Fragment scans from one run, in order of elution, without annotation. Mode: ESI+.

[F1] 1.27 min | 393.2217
Product m/z	Relative
128.1088	260
150.0886	506
164.1057	249
179.0538	208
182.1194	417
198.1098	195
210.1100	236
212.1355	170
216.1223	458
230.1379	1000
237.1286	169
257.0759	249
308.1594	211
309.1790	362
310.1833	326
325.1450	301
329.1812	249
330.1776	281
339.1982	187
347.1850	447
355.1865	187
357.2048	231

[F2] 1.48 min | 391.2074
Product m/z	Relative
110.0692	143
116.0725	146
150.0899	158
176.9969	134
180.1032	166
182.1193	262
210.1219	168
211.1188	159
212.1279	273
216.1219	304
230.1386	1000
231.1463	218
232.1267	153
281.1743	136
307.1600	279
308.1615	131
309.1514	273
309.1617	169
309.1750	319
311.1670	210
329.1765	295
355.1893	191

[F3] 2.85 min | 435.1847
Product m/z	Relative
120.0821	150
129.1018	103
136.0750	225
136.1007	102
148.0461	105
155.0045	106
165.0026	103
185.1353	126
186.1091	124
193.9881	124
201.0018	108
217.1202	166
268.0680	103
293.0935	127
320.8323	111
347.8463	132
359.1624	109
361.1465	407
362.1522	123
397.1871	184
418.2431	115
435.1839	1000

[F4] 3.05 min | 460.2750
Product m/z	Relative
114.9879	117
128.1105	195
130.0476	199
136.0730	340
147.0755	982
173.1287	1000
174.1287	238
185.0568	139
186.1170	180
187.1085	180
199.1395	130
201.1231	531
203.1008	213
204.1177	154
231.0968	183
231.1703	126
242.1534	138
243.1257	121
260.1587	349
261.1616	165
272.1692	124
329.1758	156

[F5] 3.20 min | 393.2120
Product m/z	Relative
110.0721	156
120.0817	466
130.0906	238
136.0761	292
169.1310	202
180.0988	177
183.1431	188
185.1653	313
252.1192	223
264.0994	194
267.0910	156
277.1262	157
279.1313	177
309.1490	234
311.1645	154
312.1001	161
327.1577	236
329.1805	271
330.1935	173
334.1624	198
347.1904	407
393.2090	1000

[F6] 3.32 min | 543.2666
Product m/z	Relative
110.0724	326
152.0824	74
182.0790	86
187.0728	83
191.0735	73
195.0869	155
201.1238	78
215.1381	66
237.1328	116
279.1331	1000
280.1360	143
306.1193	66
309.1447	100
318.1866	65
324.1318	76
336.1992	312
337.1940	69
393.2246	144
439.1555	251
440.1537	73
482.1930	110
510.1911	228

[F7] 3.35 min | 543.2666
Product m/z	Relative
110.0722	278
167.0922	53
182.0807	51
195.0871	217
196.0916	43
215.1383	40
237.1350	46
279.1329	1000
280.1355	137
302.0969	53
318.1913	52
324.1321	122
336.2010	208
337.2021	40
393.2268	71
439.1561	234
440.1575	48
482.1966	97
510.1901	90
511.2002	41
522.2628	64
538.2327	56

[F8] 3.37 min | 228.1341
Product m/z	Relative
58.0517	21
123.0802	23
127.0564	38
128.0515	24
130.0626	26
145.0634	24
153.0591	64
154.0662	533
154.9896	24
155.0657	113
156.0636	37
179.0602	45
180.0673	53
181.0759	1000
182.0786	214
199.0863	492
200.0881	159
209.0689	48

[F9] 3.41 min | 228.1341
Product m/z	Relative
93.9007	22
100.9291	22
102.0944	29
105.0701	23
108.9189	32
127.0555	23
139.0453	23
145.0649	36
152.9082	23
153.0570	46
154.0665	557
154.8264	21
155.0659	116
156.9558	22
179.0609	46
180.0679	88
181.0758	1000
182.0781	189
199.0869	497
200.0894	139
209.0708	52
225.1089	21

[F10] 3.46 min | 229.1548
Product m/z	Relative
101.9358	81
107.0640	78
108.0825	88
110.0692	86
110.0921	83
130.0630	102
134.9323	83
136.0034	79
136.1171	85
145.0650	78
146.0602	76
146.1803	78
154.0644	682
155.0707	128
166.0907	80
179.0515	74
180.9992	101
181.0751	1000
182.0787	266
187.2184	79
199.0888	497
200.0870	189

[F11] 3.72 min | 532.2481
Product m/z	Relative
150.0591	37
157.0955	48
170.0455	46
171.1549	38
173.0924	48
173.1265	37
175.1128	58
185.1617	50
187.1167	55
195.0717	38
201.1265	62
215.1390	56
217.1117	58
221.1237	53
240.1322	44
251.1219	58
355.6606	39
401.2228	51
429.2198	74
430.2101	51
514.2990	48
532.2476	1000

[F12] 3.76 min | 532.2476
Product m/z	Relative
136.0766	197
159.1149	157
173.1279	224
185.1694	153
187.0919	143
191.1126	145
201.1220	266
203.1035	244
207.1126	124
213.1607	191
215.1439	129
217.1158	209
220.1442	161
227.1761	148
230.1139	197
230.1496	176
241.2051	129
285.0117	143
321.1335	142
358.9895	168
378.2065	186
532.2469	1000

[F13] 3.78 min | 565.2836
Product m/z	Relative
110.0711	61
120.0795	86
136.0720	70
143.1152	47
156.0101	245
187.1054	43
187.1377	52
189.0613	44
199.1464	56
249.0942	40
257.0858	42
261.1228	37
265.1274	54
285.0170	119
303.1280	42
312.1264	60
334.1591	56
368.0200	41
387.1573	41
402.6687	37
403.1794	53
565.2841	1000

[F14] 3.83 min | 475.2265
Product m/z	Relative
98.0620	22
120.0828	55
129.1019	40
164.1051	23
173.1238	34
183.1152	26
187.1438	23
200.1318	23
201.1249	47
212.1083	22
224.1062	25
228.1322	23
229.1217	23
263.1812	23
267.0780	29
273.0735	26
358.2024	23
359.1593	22
360.1658	28
422.2706	25
430.2124	23
475.2269	1000

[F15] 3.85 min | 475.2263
Product m/z	Relative
120.0811	61
129.0645	38
129.1043	36
136.0761	43
143.0794	37
149.0616	38
199.1828	51
204.1001	38
212.1057	45
230.1652	32
235.1180	39
237.0863	37
244.1283	32
255.0835	31
260.1083	35
263.1743	51
283.1474	34
336.1940	42
389.1473	33
429.2172	44
458.2039	35
475.2262	1000

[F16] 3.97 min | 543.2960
Product m/z	Relative
120.0828	268
155.0814	436
171.1105	235
185.1298	264
186.0960	241
186.1264	396
187.1443	824
195.0871	220
199.1130	335
200.1430	419
200.1855	340
215.1425	365
217.1172	231
227.1689	212
229.1563	1000
230.0752	216
237.1248	210
270.1771	218
313.1843	226
348.1401	210
364.1858	218
369.1316	258

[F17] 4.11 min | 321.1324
Product m/z	Relative
124.0764	207
129.1030	195
136.0749	156
138.0320	169
138.0896	235
186.0926	184
192.0639	168
213.1040	151
227.1180	217
229.1352	153
229.1740	222
231.1130	363
241.1372	229
246.1377	1000
247.1433	292
256.1322	151
257.1638	876
273.1569	200
283.1447	196
301.1554	350
319.1669	186
321.1365	373

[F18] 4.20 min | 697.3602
Product m/z	Relative
97.0353	35
129.1076	36
135.0940	38
136.0735	68
136.9230	37
177.1054	36
211.1463	47
229.1513	70
284.1297	62
305.1116	37
361.1661	37
366.1735	36
376.2108	42
392.6749	36
412.2589	44
412.3194	37
446.6688	43
457.2474	141
458.2514	50
471.2591	36
528.3145	37
697.3616	1000

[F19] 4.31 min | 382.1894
Product m/z	Relative
96.0820	163
103.0562	193
120.0828	1000
136.0902	186
153.0655	251
153.1147	188
176.0724	272
191.1199	333
233.0797	161
246.1135	197
261.1083	155
261.1392	184
279.1013	222
313.1990	322
314.2054	178
323.1330	188
331.2133	379
339.1998	215
347.1680	169
380.1585	224
380.1935	193
382.1855	423

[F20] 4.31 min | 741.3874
Product m/z	Relative
111.0472	40
155.1209	35
203.1068	43
215.1435	56
229.1593	41
263.1279	38
340.1487	32
355.1431	37
400.1758	37
401.1785	38
401.2263	33
421.2098	38
474.1888	32
496.1269	36
511.5417	34
522.6702	34
571.1284	37
586.7292	35
602.4183	35
616.3389	33
693.2062	38
741.3884	1000

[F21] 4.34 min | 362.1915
Product m/z	Relative
57.0701	562
112.0878	1000
123.0444	860
129.1043	645
133.0663	595
137.9810	595
160.0667	686
162.0975	587
178.1120	620
185.0805	818
185.2032	628
187.0866	595
196.0795	579
201.0906	959
205.1294	587
219.0839	571
221.0903	719
235.9308	579
239.1260	604
279.1237	744
321.2065	571
337.1909	628

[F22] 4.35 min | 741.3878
Product m/z	Relative
125.9171	115
129.1005	133
155.0716	150
200.1421	129
224.1171	107
229.1541	153
230.0207	115
267.1224	109
297.1392	112
314.1178	106
328.2236	157
330.2108	115
347.1539	120
403.0045	107
409.2737	127
416.2176	123
420.2096	151
439.3265	110
455.2461	106
484.2453	106
524.7861	126
741.3913	1000

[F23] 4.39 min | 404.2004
Product m/z	Relative
108.0536	231
115.0478	340
120.0855	414
136.0764	388
159.0942	311
177.0582	251
197.1656	367
207.9889	246
226.1165	290
227.1187	320
239.0890	225
244.1282	234
248.0927	311
252.1658	251
275.0978	278
312.1885	299
325.0581	243
339.2203	293
378.6667	246
391.1944	240
401.6890	293
404.2011	1000

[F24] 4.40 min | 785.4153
Product m/z	Relative
133.0956	30
171.1134	41
185.1788	30
227.0636	30
231.1071	33
329.1459	31
341.2275	31
345.1825	27
390.1909	31
395.2092	28
416.0855	28
425.1273	34
443.2575	27
464.2001	29
488.0140	28
508.2565	32
554.1975	29
590.9937	37
608.2874	32
654.3585	33
782.3765	28
785.4142	1000

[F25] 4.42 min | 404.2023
Product m/z	Relative
110.0714	139
120.0827	139
136.0772	226
141.0970	215
144.0792	172
147.1169	213
150.9533	145
155.0837	147
159.0931	262
161.0642	255
162.1027	172
177.0596	246
191.0870	136
200.1158	139
246.1222	196
283.1428	211
309.1214	171
323.2310	165
324.1313	141
353.1426	136
394.2107	151
404.2010	1000

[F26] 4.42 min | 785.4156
Product m/z	Relative
101.0708	54
182.0833	53
213.2567	45
245.0798	42
253.1267	42
274.1562	48
322.1375	57
329.1500	57
365.1780	50
392.0942	43
451.2881	45
452.1473	64
457.2123	49
518.1730	46
560.2042	50
618.3175	58
626.0902	42
728.3401	50
740.3682	43
783.3027	52
783.3515	61
785.4139	1000

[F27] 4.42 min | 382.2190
Product m/z	Relative
111.0412	425
120.0841	788
133.0878	508
145.0268	1000
152.0678	387
159.0963	467
166.0867	421
194.0818	696
199.0972	533
199.1233	375
209.0418	467
227.0553	458
233.0692	521
244.0602	475
251.0847	675
253.0381	458
262.1206	558
277.0956	712
295.1782	467
302.1320	383
313.2014	383
327.1156	387

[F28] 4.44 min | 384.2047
Product m/z	Relative
120.0803	1000
129.0976	473
133.0630	566
133.0893	502
136.0825	965
144.0757	606
145.0244	522
148.0739	532
151.1023	497
153.0233	576
161.0743	453
164.0674	556
204.0889	423
213.0883	522
245.0687	606
250.1343	552
257.1334	611
264.0837	493
324.1706	616
381.7058	507
382.2119	507
384.2102	837

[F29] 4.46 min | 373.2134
Product m/z	Relative
121.0601	423
129.1044	732
140.0718	423
144.0828	347
171.0788	347
174.0595	465
175.1271	371
182.0117	507
197.1044	375
205.0868	559
209.1180	371
225.1735	390
226.0915	380
249.1638	357
251.0956	362
269.2106	380
282.1086	375
322.2516	479
340.1566	423
340.2238	544
348.2552	639
358.2386	1000

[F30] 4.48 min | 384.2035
Product m/z	Relative
120.0807	244
129.0667	320
130.0672	1000
137.0620	198
143.0933	209
152.0698	290
166.0850	323
175.9857	198
177.0552	515
200.0736	198
217.0440	233
223.0799	274
225.2793	222
227.0571	336
237.1232	303
240.1255	255
266.1435	214
295.1999	249
313.2009	344
322.9657	203
331.1993	239
384.1999	385

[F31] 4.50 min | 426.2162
Product m/z	Relative
120.0811	182
129.1021	97
136.0723	93
137.0565	84
157.1322	87
172.1150	80
177.1127	162
185.1299	78
189.0715	99
191.0896	81
230.1154	100
233.0721	104
261.1306	84
266.1096	90
301.1303	90
305.1549	101
313.2038	114
331.1742	97
375.2020	85
393.2061	102
424.1774	89
426.2165	1000

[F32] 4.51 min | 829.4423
Product m/z	Relative
133.0847	51
216.0962	37
227.1687	29
286.1325	38
294.1840	43
305.8622	35
339.1147	32
345.2086	30
402.2070	31
413.1313	33
460.1281	42
489.3108	30
492.5346	44
493.6602	33
542.1492	38
544.6841	30
552.6175	30
783.0501	31
826.3395	32
827.2601	33
827.4639	40
829.4406	1000

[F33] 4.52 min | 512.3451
Product m/z	Relative
136.0757	43
143.1183	157
157.1357	27
171.1132	146
172.1157	24
183.1503	92
185.1631	26
211.1438	93
215.1404	59
229.1548	1000
230.1594	111
231.1606	65
239.1778	23
244.1320	33
245.1294	30
266.1840	25
284.1991	41
302.1563	29
342.2031	25
342.2434	42
343.2416	27
414.2025	26

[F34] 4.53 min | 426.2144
Product m/z	Relative
120.0796	467
120.1301	151
136.0770	187
138.0488	132
141.1134	142
166.0567	128
175.0823	142
181.1257	132
187.0500	130
215.1376	148
224.0814	231
230.1533	130
249.0821	135
261.0302	128
261.1284	286
263.1508	139
269.1108	126
285.0574	144
331.2266	155
369.1312	144
393.2076	130
426.2179	1000

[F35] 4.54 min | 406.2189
Product m/z	Relative
99.0433	217
133.0869	210
136.0724	178
145.0159	197
150.0883	189
166.0825	215
182.0974	221
187.0841	204
227.0937	182
231.0951	180
241.0972	174
242.1138	185
242.8845	176
249.0735	221
270.1324	245
277.0974	195
288.1972	172
347.1301	167
387.1918	193
393.2992	189
404.2163	258
406.2174	1000

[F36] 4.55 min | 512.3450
Product m/z	Relative
120.0829	108
136.0789	170
139.0855	102
143.1174	165
169.0967	86
171.1139	365
175.0922	108
183.1465	99
184.1449	99
187.1484	94
197.1311	97
215.1392	292
229.1545	1000
230.1600	358
231.1741	81
244.1325	108
272.1653	97
342.2387	85
381.2053	91
431.3421	135
437.2310	88
442.1833	89

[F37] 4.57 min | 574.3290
Product m/z	Relative
120.0829	354
136.0723	142
165.0636	102
185.1691	123
187.1439	487
201.1263	132
202.1287	148
207.1106	122
215.1397	310
227.1734	127
228.1327	280
229.1560	174
230.1588	124
233.1657	119
247.1118	1000
248.1122	249
263.1364	245
285.0948	117
346.1736	120
360.1964	117
379.1255	139
385.2015	145

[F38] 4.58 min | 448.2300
Product m/z	Relative
118.0653	81
120.0809	204
136.0757	81
173.1302	122
174.1344	73
183.1174	71
187.1373	67
201.1206	112
213.1147	91
233.1600	161
277.0956	83
326.1296	91
326.1524	123
347.1647	110
349.1800	80
364.4001	75
391.2048	80
437.2171	68
441.1708	101
445.2273	75
446.2158	80
448.2287	1000

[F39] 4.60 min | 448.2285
Product m/z	Relative
101.0720	127
120.0814	173
136.0752	127
170.0576	207
173.1292	135
183.1122	127
187.1131	146
201.1283	159
217.1008	147
239.0311	113
256.1415	122
279.1719	170
295.1006	132
305.1488	196
325.1666	132
347.1672	201
349.1771	180
391.1942	192
398.1873	144
437.2673	131
446.2127	136
448.2295	1000

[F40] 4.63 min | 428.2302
Product m/z	Relative
129.1048	313
130.0661	200
136.0763	228
147.1194	200
184.0698	173
185.1294	288
218.8254	194
236.1144	166
245.1938	235
271.1255	191
274.1103	272
281.0182	184
296.0831	177
304.2041	171
331.1707	180
369.1509	207
389.1833	168
408.1622	207
413.1440	214
425.2082	205
426.7184	325
428.2312	1000

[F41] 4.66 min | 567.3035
Product m/z	Relative
95.0524	141
110.0717	98
133.0920	91
137.0638	92
164.0625	92
164.9625	91
171.1102	97
183.1480	110
229.1622	96
385.1798	95
414.7657	96
433.2158	92
435.2123	103
437.2408	95
478.2112	97
542.2937	89
542.6500	89
564.2896	149
564.7822	200
565.2891	115
565.3275	153
567.3032	1000

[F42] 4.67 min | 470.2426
Product m/z	Relative
111.0450	56
156.0809	44
168.0679	47
183.1525	48
210.1159	47
228.1258	42
229.1611	44
277.1007	41
283.1683	39
305.1591	46
329.1179	47
345.1415	46
347.1321	41
347.1946	47
349.1794	42
375.2033	54
391.1583	45
393.2183	61
435.2199	75
467.2346	71
467.7387	44
470.2426	1000

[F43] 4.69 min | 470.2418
Product m/z	Relative
111.0433	73
120.0814	87
129.1059	56
130.0644	81
166.0927	65
167.0702	66
195.1454	80
201.1262	59
217.1349	67
221.1046	57
253.0856	116
269.2024	62
301.1680	83
305.1537	103
328.1663	66
345.1624	141
346.1625	81
347.1712	66
419.2215	57
435.2256	84
463.2395	82
470.2436	1000

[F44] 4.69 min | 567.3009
Product m/z	Relative
129.1044	163
133.0885	216
136.0718	191
173.0854	163
229.1539	368
232.0694	156
233.0717	203
348.1614	196
394.2233	157
405.1987	156
409.2279	156
412.1585	186
421.2026	170
437.2712	161
498.1934	156
564.3054	242
564.3523	163
564.7890	283
565.2054	163
565.3024	241
565.3676	170
567.3012	1000

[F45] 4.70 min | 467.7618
Product m/z	Relative
110.0736	524
120.0824	838
171.1075	292
181.0450	289
210.1045	363
227.1149	306
229.1432	327
234.0996	278
260.1142	296
268.1097	334
314.1336	289
321.1290	334
333.0818	363
339.1237	299
346.1639	1000
347.1685	275
365.1570	327
375.2053	317
391.1922	342
393.7057	338
419.2238	356
465.3217	313

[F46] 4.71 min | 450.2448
Product m/z	Relative
120.0830	377
146.0614	154
147.0737	128
159.0909	124
169.0752	155
175.0996	126
177.1133	151
187.0845	116
188.0747	162
189.0738	146
193.0936	136
215.9680	123
219.1502	128
241.1368	232
243.1267	131
297.1136	128
313.2007	124
356.2426	115
447.2455	119
448.1978	132
448.2336	173
450.2439	1000

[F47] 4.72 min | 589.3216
Product m/z	Relative
133.0872	620
155.0714	620
173.0789	402
173.1268	358
177.1137	344
187.1092	337
215.1344	312
229.1537	391
261.1387	663
279.0690	384
287.1439	323
313.1538	358
348.1478	312
368.2464	416
420.1959	355
429.2532	316
437.2402	739
521.2469	323
586.3014	1000
586.8087	753
587.3020	566
587.8212	312

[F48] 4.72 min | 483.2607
Product m/z	Relative
120.0815	1000
121.0857	191
129.0994	80
133.0666	85
133.0849	95
136.0780	118
143.1186	253
144.1217	91
164.0695	119
166.0867	265
167.0798	92
171.1141	117
173.1324	95
189.0450	79
235.1104	136
236.0564	89
244.1692	89
295.1262	75
311.1029	101
313.1564	261
341.2253	100
437.2408	140

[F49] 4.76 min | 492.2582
Product m/z	Relative
101.0733	93
110.0753	147
120.0826	85
129.1028	92
166.0915	176
171.0974	97
211.1498	104
215.1399	113
220.0984	103
229.1577	100
230.1564	81
263.1371	116
268.1174	92
283.1125	84
305.1486	88
331.2189	109
344.1859	91
415.0832	82
437.2510	113
481.2633	113
490.2604	90
492.2574	1000

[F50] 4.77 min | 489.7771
Product m/z	Relative
120.0815	941
133.0880	435
166.0852	388
187.0891	359
187.1482	494
200.1871	375
201.1172	350
229.0613	418
229.1566	1000
263.1408	772
264.1109	380
278.1669	354
295.1991	667
346.1751	405
375.2006	426
393.2088	443
396.2754	405
445.2232	388
463.0603	329
479.2491	502
487.1218	350
488.2235	536

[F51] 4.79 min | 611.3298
Product m/z	Relative
111.0447	62
133.0881	152
155.0709	53
171.1131	54
181.0884	52
189.0491	56
203.1140	70
233.0736	61
243.1204	56
243.1776	57
263.1367	58
278.0911	54
331.1811	68
343.1656	59
344.1741	146
345.1781	79
482.2656	66
608.3175	133
608.8218	252
609.3237	165
609.8208	51
611.3302	1000

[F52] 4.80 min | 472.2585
Product m/z	Relative
144.0748	224
166.0873	203
167.0721	1000
168.0785	213
190.0697	221
209.0803	291
229.1612	203
281.1340	285
346.1750	195
368.2607	767
380.2694	186
395.2682	521
397.2873	197
414.2498	530
423.2632	282
424.2755	201
430.2456	197
439.2395	183
457.2479	204
458.2383	200
470.2463	290
472.2607	587

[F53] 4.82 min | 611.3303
Product m/z	Relative
120.0827	71
133.0870	180
155.0703	80
177.1126	59
186.0944	80
201.1247	57
221.1426	59
243.1302	64
258.1150	64
262.1476	69
276.1358	58
287.1480	55
305.1582	75
343.1720	68
344.1703	144
393.2121	67
440.2332	57
481.2759	59
608.3193	121
608.8145	76
609.3328	132
611.3283	1000

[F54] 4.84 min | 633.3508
Product m/z	Relative
127.0762	46
131.0687	45
133.0883	107
155.0737	73
166.0864	57
177.1140	65
199.0992	72
217.1096	69
243.1243	61
309.1168	62
341.1465	69
343.1691	235
344.1683	46
349.1838	52
375.2085	46
393.2159	66
437.2480	87
505.2587	45
630.3384	205
630.8400	139
631.3342	151
633.3449	1000

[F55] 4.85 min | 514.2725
Product m/z	Relative
107.0520	145
120.0888	139
133.0675	128
143.1196	98
157.0993	117
159.0887	121
177.0605	96
220.0991	121
224.0922	120
226.1354	105
229.1600	215
267.0952	97
292.1342	132
341.1346	99
344.1812	105
347.1627	124
355.1429	93
366.1539	131
406.2128	99
435.2213	93
511.7579	194
514.2753	1000

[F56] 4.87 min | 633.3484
Product m/z	Relative
123.0443	43
133.0875	91
136.0795	50
137.0619	53
166.0867	56
177.1166	86
227.1306	42
229.1557	80
230.1570	56
261.1285	88
305.1618	52
343.1692	144
350.1921	47
367.1635	43
393.2150	158
437.2433	56
481.2682	81
510.2236	49
630.3351	245
630.8413	203
631.3293	95
633.3453	1000

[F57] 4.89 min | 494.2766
Product m/z	Relative
107.0612	192
133.0891	354
136.0784	567
166.0906	297
177.0545	253
177.1136	211
178.1209	206
185.1003	189
187.1452	229
215.1412	219
244.1218	192
302.1053	206
345.1533	305
358.7377	189
374.1505	248
395.8385	194
412.3290	265
419.2591	194
491.2567	246
492.2625	214
492.7681	211
494.2772	1000

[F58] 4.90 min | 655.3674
Product m/z	Relative
133.0897	97
136.0799	42
173.1281	69
177.1175	74
215.1395	35
229.1600	40
258.1065	35
261.1336	59
287.1455	37
305.1582	54
331.1790	40
375.2025	39
393.2136	49
437.2441	51
481.2727	53
526.3102	33
630.8411	33
652.3510	168
652.8505	166
653.3499	55
653.8408	40
655.3612	1000

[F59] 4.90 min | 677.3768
Product m/z	Relative
133.0868	156
137.0598	165
155.0731	173
159.0970	109
187.1466	105
207.1081	127
208.1161	94
235.1173	147
255.1102	95
261.1378	105
263.1010	108
279.1302	126
349.1821	149
350.1396	133
481.2697	183
526.2894	94
604.1113	92
652.8328	136
674.3671	303
674.8707	104
675.3748	233
677.3700	1000

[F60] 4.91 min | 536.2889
Product m/z	Relative
120.0806	112
126.0957	72
136.0742	75
140.0907	54
164.0720	53
166.0843	65
193.0508	54
199.1081	65
211.0820	60
229.1570	56
233.1788	53
243.1303	66
301.1526	58
355.1519	52
375.1942	52
391.2036	66
393.2097	75
431.8028	52
445.2339	55
479.2496	61
525.3046	63
536.2864	1000

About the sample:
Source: Homo sapiens
Mass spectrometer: maXis
Study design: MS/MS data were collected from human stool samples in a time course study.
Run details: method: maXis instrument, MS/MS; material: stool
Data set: Human Stool Study from Human Stool
Repository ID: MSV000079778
